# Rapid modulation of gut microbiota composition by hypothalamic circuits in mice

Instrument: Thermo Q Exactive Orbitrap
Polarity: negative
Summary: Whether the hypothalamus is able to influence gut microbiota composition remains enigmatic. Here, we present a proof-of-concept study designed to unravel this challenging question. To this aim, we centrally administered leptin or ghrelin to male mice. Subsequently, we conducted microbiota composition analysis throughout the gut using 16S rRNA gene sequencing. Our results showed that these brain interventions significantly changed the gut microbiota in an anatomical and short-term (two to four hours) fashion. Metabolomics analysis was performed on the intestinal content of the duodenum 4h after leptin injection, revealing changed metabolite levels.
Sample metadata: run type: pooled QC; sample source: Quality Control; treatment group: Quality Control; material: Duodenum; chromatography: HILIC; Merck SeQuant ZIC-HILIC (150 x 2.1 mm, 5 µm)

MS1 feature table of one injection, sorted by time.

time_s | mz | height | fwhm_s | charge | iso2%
572 | 217.0374 | 2.9e5 | 19 | - | -
572 | 132.9557 | 2.3e5 | 16 | - | -
572 | 361.0910 | 2.2e5 | 16 | - | -
572 | 267.1114 | 2.2e5 | 16 | - | -
572 | 133.0094 | 2.1e5 | 16 | - | -
572 | 225.0829 | 2.1e5 | 19 | - | -
572 | 121.0056 | 4.9e4 | 77 | - | -
575 | 221.9033 | 7.0e5 | 22 | - | -
575 | 82.9545 | 6.6e5 | 13 | - | -
575 | 208.9864 | 5.1e5 | 32 | - | -
575 | 192.0344 | 4.8e5 | 16 | - | -
575 | 129.0207 | 4.6e5 | 67 | - | -
575 | 415.2201 | 3.6e5 | 16 | - | -
575 | 211.0020 | 3.2e5 | 26 | - | -
575 | 145.0154 | 2.9e5 | 32 | - | -
575 | 423.2018 | 2.1e5 | 16 | - | -
575 | 228.0104 | 2.0e5 | 16 | - | -
575 | 414.2361 | 1.9e5 | 19 | - | -
575 | 512.2685 | 1.9e5 | 32 | - | -
575 | 515.2863 | 1.8e5 | 16 | - | -
575 | 162.8331 | 1.8e5 | 22 | - | -
575 | 170.8718 | 1.7e5 | 19 | - | -
575 | 458.2615 | 1.6e5 | 22 | - | -
575 | 355.1989 | 1.4e5 | 16 | - | -
575 | 182.9986 | 1.4e5 | 19 | - | -
575 | 277.0508 | 1.3e5 | 35 | - | -
575 | 212.9992 | 1.3e5 | 19 | - | -
575 | 94.9259 | 1.2e5 | 35 | - | -
575 | 486.2566 | 1.0e5 | 19 | - | -
575 | 132.9743 | 8.6e4 | 57 | - | -
575 | 96.9705 | 8.0e4 | 19 | - | -
575 | 500.2714 | 7.9e4 | 35 | - | -
575 | 133.0564 | 7.8e4 | 57 | - | -
578 | 385.2095 | 9.7e5 | 13 | - | -
578 | 126.9372 | 9.5e5 | 64 | - | -
578 | 229.9976 | 7.3e5 | 67 | 1 | -
578 | 128.9343 | 7.2e5 | 64 | - | -
578 | 71.0139 | 5.4e5 | 13 | - | -
578 | 134.8663 | 5.0e5 | 102 | - | -
578 | 290.1181 | 4.6e5 | 10 | - | -
578 | 338.1489 | 4.6e5 | 13 | - | -
578 | 302.1721 | 4.5e5 | 41 | - | -
578 | 642.3483 | 4.4e5 | 13 | - | -
578 | 439.1967 | 4.2e5 | 10 | - | -
578 | 344.1829 | 3.9e5 | 10 | - | -
578 | 403.2200 | 3.7e5 | 13 | - | -
578 | 320.1287 | 3.3e5 | 19 | - | -
578 | 99.0096 | 3.2e5 | 32 | - | -
578 | 459.2457 | 3.2e5 | 16 | - | -
578 | 444.2459 | 3.1e5 | 16 | - | -
578 | 326.0948 | 3.1e5 | 13 | - | -
578 | 191.0206 | 3.0e5 | 29 | - | -
578 | 450.2118 | 2.4e5 | 13 | - | -
578 | 223.9005 | 2.3e5 | 22 | - | -
578 | 210.9838 | 2.2e5 | 32 | - | -
578 | 356.1054 | 2.1e5 | 13 | - | -
578 | 84.9517 | 1.9e5 | 29 | - | -
578 | 83.0256 | 1.9e5 | 64 | - | -
578 | 255.0577 | 1.8e5 | 13 | - | -
578 | 145.0518 | 1.8e5 | 64 | - | -
578 | 498.2914 | 1.7e5 | 16 | - | -
578 | 480.2226 | 1.6e5 | 16 | - | -
578 | 453.2123 | 1.4e5 | 13 | - | -
578 | 352.1284 | 1.4e5 | 13 | - | -
578 | 130.9312 | 1.2e5 | 57 | - | -
578 | 72.9932 | 1.1e5 | 64 | - | -
578 | 481.2067 | 1.1e5 | 16 | - | -
578 | 202.9525 | 9.3e4 | 70 | - | -
578 | 226.0126 | 8.9e4 | 13 | - | -
578 | 96.0099 | 8.7e4 | 61 | - | -
578 | 117.0224 | 8.3e4 | 38 | - | -
578 | 162.9835 | 6.5e4 | 54 | - | -
578 | 237.0618 | 6.0e4 | 45 | - | -
578 | 126.0209 | 5.3e4 | 64 | - | -
581 | 68.9958 | 4.6e5 | 26 | - | -
581 | 357.2144 | 3.7e5 | 13 | - | -
581 | 219.8458 | 3.7e5 | 13 | - | -
581 | 207.8373 | 3.5e5 | 13 | - | -
581 | 205.8402 | 3.2e5 | 16 | - | -
581 | 90.9809 | 3.2e5 | 45 | - | -
581 | 253.8268 | 2.8e5 | 16 | - | -
581 | 294.1231 | 2.8e5 | 29 | - | -
581 | 314.1718 | 2.5e5 | 26 | - | -
581 | 258.8188 | 2.4e5 | 22 | - | -
581 | 256.8220 | 2.3e5 | 22 | - | -
581 | 393.1910 | 2.2e5 | 13 | - | -
581 | 169.0517 | 2.2e5 | 38 | - | -
581 | 221.8429 | 2.1e5 | 16 | - | -
581 | 166.9947 | 2.0e5 | 67 | - | -
581 | 261.8131 | 1.8e5 | 22 | - | -
581 | 125.8741 | 1.6e5 | 26 | - | -
581 | 350.1491 | 1.4e5 | 19 | - | -
581 | 111.0101 | 1.4e5 | 35 | - | -
581 | 296.1196 | 1.0e5 | 29 | - | -
581 | 245.9473 | 7.0e4 | 54 | - | -
581 | 84.0096 | 7.0e4 | 73 | - | -
581 | 177.0300 | 4.8e4 | 16 | - | -
584 | 150.0241 | 9.5e5 | 13 | - | -
584 | 253.0961 | 6.3e5 | 16 | - | -
584 | 334.1442 | 5.5e5 | 13 | - | -
584 | 160.8385 | 2.9e5 | 16 | - | -
584 | 395.1700 | 2.3e5 | 16 | - | -
584 | 470.2615 | 2.2e5 | 16 | - | -
584 | 135.9721 | 2.0e5 | 39 | - | -
588 | 132.8691 | 9.4e5 | 64 | - | -
588 | 187.8618 | 7.5e5 | 29 | - | -
588 | 219.0813 | 7.4e5 | 19 | 1 | -
588 | 189.8588 | 5.0e5 | 29 | - | -
588 | 287.0802 | 4.7e5 | 19 | - | -
588 | 275.0536 | 3.6e5 | 57 | - | -
588 | 545.2928 | 3.4e5 | 13 | - | -
588 | 463.1864 | 3.4e5 | 13 | - | -
588 | 200.9555 | 3.0e5 | 36 | - | -
588 | 368.1595 | 2.8e5 | 19 | - | -
588 | 255.0930 | 2.1e5 | 13 | - | -
588 | 456.2462 | 1.7e5 | 13 | - | -
588 | 150.9814 | 1.2e5 | 42 | - | -
588 | 326.1303 | 1.1e5 | 51 | - | -
588 | 134.0009 | 7.5e4 | 108 | - | -
591 | 330.1671 | 6.6e5 | 29 | 1 | -
591 | 82.9545 | 6.4e5 | 19 | - | -
591 | 215.0228 | 5.9e5 | 13 | - | -
591 | 185.0230 | 4.4e5 | 51 | - | -
591 | 73.0296 | 4.0e5 | 19 | - | -
591 | 324.1331 | 3.4e5 | 32 | - | -
591 | 130.0521 | 3.2e5 | 73 | - | -
591 | 292.1300 | 3.1e5 | 10 | - | -
591 | 445.2303 | 3.0e5 | 13 | - | -
591 | 103.0047 | 2.5e5 | 64 | - | -
591 | 387.1886 | 2.2e5 | 16 | - | -
591 | 341.1832 | 1.6e5 | 29 | - | -
591 | 160.0448 | 1.5e5 | 45 | - | -
591 | 263.0172 | 1.5e5 | 16 | - | -
591 | 125.0024 | 1.3e5 | 29 | - | -
591 | 102.9578 | 1.2e5 | 57 | - | -
591 | 219.9691 | 1.2e5 | 67 | - | -
591 | 205.0361 | 1.2e5 | 19 | - | -
591 | 474.2568 | 1.2e5 | 19 | - | -
591 | 150.0363 | 7.7e4 | 48 | - | -
591 | 156.0676 | 5.9e4 | 51 | - | -
591 | 177.0349 | 5.4e4 | 45 | - | -
591 | 73.9707 | 4.8e4 | 54 | - | -
591 | 173.0576 | 4.6e4 | 23 | - | -
594 | 149.0465 | 8.4e5 | 16 | - | -
594 | 87.0093 | 6.0e5 | 32 | - | -
594 | 236.9714 | 4.4e5 | 19 | - | -
594 | 332.1826 | 4.0e5 | 16 | - | -
594 | 401.2043 | 3.5e5 | 16 | - | -
594 | 133.0217 | 3.3e5 | 19 | - | -
594 | 405.1804 | 3.2e5 | 16 | - | -
594 | 269.0875 | 3.1e5 | 19 | - | -
594 | 412.2202 | 2.6e5 | 16 | - | -
594 | 85.0299 | 2.5e5 | 16 | - | -
594 | 359.1937 | 2.5e5 | 45 | - | -
594 | 358.1176 | 1.8e5 | 16 | - | -
594 | 417.2355 | 1.8e5 | 29 | - | -
594 | 391.1652 | 1.6e5 | 23 | - | -
594 | 125.0257 | 1.2e5 | 26 | - | -
594 | 159.0674 | 8.6e4 | 54 | - | -
594 | 502.2515 | 7.5e4 | 26 | - | -
594 | 238.0209 | 7.1e4 | 29 | - | -
594 | 63.9926 | 6.7e4 | 29 | - | -
594 | 462.2026 | 6.6e4 | 22 | - | -
594 | 115.0413 | 6.4e4 | 57 | - | -
594 | 158.0469 | 5.7e4 | 16 | - | -
597 | 329.1830 | 5.2e5 | 16 | - | -
597 | 365.1596 | 2.9e5 | 13 | - | -
597 | 430.2310 | 1.4e5 | 25 | - | -
601 | 386.2042 | 4.2e5 | 16 | - | -
601 | 146.9398 | 6.3e4 | 32 | - | -
601 | 427.1429 | 4.4e4 | 13 | - | -
604 | 140.9873 | 7.0e5 | 61 | - | -
604 | 201.8028 | 3.5e5 | 32 | - | -
604 | 182.0468 | 3.0e5 | 19 | - | -
604 | 273.0200 | 1.7e5 | 38 | - | -
604 | 179.0680 | 1.6e5 | 13 | - | -
604 | 179.0359 | 1.1e5 | 41 | - | -
604 | 300.1564 | 8.7e4 | 19 | - | -
607 | 245.9843 | 7.4e5 | 28 | - | -
607 | 249.0915 | 4.5e5 | 13 | - | -
607 | 136.8644 | 2.5e5 | 64 | - | -
607 | 389.2042 | 2.3e5 | 25 | - | -
607 | 190.9293 | 1.9e5 | 57 | - | -
607 | 360.1776 | 1.5e5 | 19 | - | -
607 | 182.9808 | 1.2e5 | 48 | - | -
607 | 471.2581 | 1.2e5 | 13 | - | -
607 | 460.2414 | 1.0e5 | 29 | - | -
607 | 340.1462 | 9.8e4 | 16 | - | -
607 | 296.9815 | 9.7e4 | 16 | - | -
607 | 141.9867 | 6.2e4 | 25 | - | -
607 | 397.1682 | 6.0e4 | 16 | - | -
610 | 351.1441 | 7.5e5 | 13 | 1 | -
610 | 487.2515 | 6.8e5 | 13 | - | -
610 | 133.0209 | 2.7e5 | 35 | - | -
610 | 80.9779 | 2.5e5 | 44 | - | -
610 | 403.2202 | 2.2e5 | 13 | - | -
610 | 400.2205 | 2.1e5 | 13 | - | -
610 | 472.2416 | 1.5e5 | 16 | - | -
610 | 439.1968 | 1.5e5 | 10 | - | -
610 | 390.8704 | 1.2e5 | 35 | - | -
